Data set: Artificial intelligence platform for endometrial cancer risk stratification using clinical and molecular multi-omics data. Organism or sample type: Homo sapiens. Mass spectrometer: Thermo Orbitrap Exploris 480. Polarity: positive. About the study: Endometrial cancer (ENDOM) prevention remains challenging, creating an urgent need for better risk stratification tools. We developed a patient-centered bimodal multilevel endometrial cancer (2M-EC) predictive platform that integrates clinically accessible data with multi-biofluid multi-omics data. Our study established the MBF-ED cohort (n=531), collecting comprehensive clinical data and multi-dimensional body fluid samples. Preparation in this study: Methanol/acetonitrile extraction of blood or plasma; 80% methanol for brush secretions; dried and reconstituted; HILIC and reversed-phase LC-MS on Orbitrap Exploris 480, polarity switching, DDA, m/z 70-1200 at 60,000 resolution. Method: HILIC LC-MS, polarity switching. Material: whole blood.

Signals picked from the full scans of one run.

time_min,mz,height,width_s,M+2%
0.55,179.064,2.4e6,3,-
0.55,385.292,2.4e6,3,-
0.55,316.284,2.2e6,3,-
0.55,172.170,2.0e6,3,-
0.55,89.060,2.0e6,4,-
0.55,349.294,1.7e6,3,-
0.55,348.290,1.7e6,5,-
0.55,347.218,1.4e6,3,-
0.55,333.279,1.2e6,7,-
0.55,422.384,1.2e6,3,-
0.55,269.190,9.0e5,5,-
0.55,597.234,6.3e5,11,-
0.56,300.290,5.2e6,3,-
0.56,283.108,4.7e6,5,-
0.56,225.196,4.7e6,4,-
0.56,480.425,3.8e6,3,-
0.56,239.149,3.8e6,3,-
0.56,326.305,3.6e6,3,-
0.56,466.410,3.6e6,3,-
0.56,324.290,2.4e6,3,-
0.56,258.243,1.6e6,3,-
0.56,133.086,1.6e6,5,-
0.56,335.280,1.5e6,3,-
0.56,426.319,1.4e6,3,-
0.56,282.279,1.4e6,5,-
0.56,328.321,1.4e6,3,-
0.56,263.222,1.2e6,3,-
0.56,237.149,9.7e5,5,-
0.56,236.201,8.4e5,6,-
0.56,221.190,5.5e5,5,-
0.57,135.080,5.4e6,3,-
0.57,254.248,5.1e6,3,-
0.57,281.138,4.5e6,3,-
0.57,246.186,3.9e6,3,-
0.57,437.193,3.7e6,3,-
0.57,453.167,3.5e6,3,-
0.57,429.318,2.9e6,3,-
0.57,595.504,2.9e6,3,-
0.57,410.348,2.8e6,3,-
0.57,393.321,2.6e6,3,-
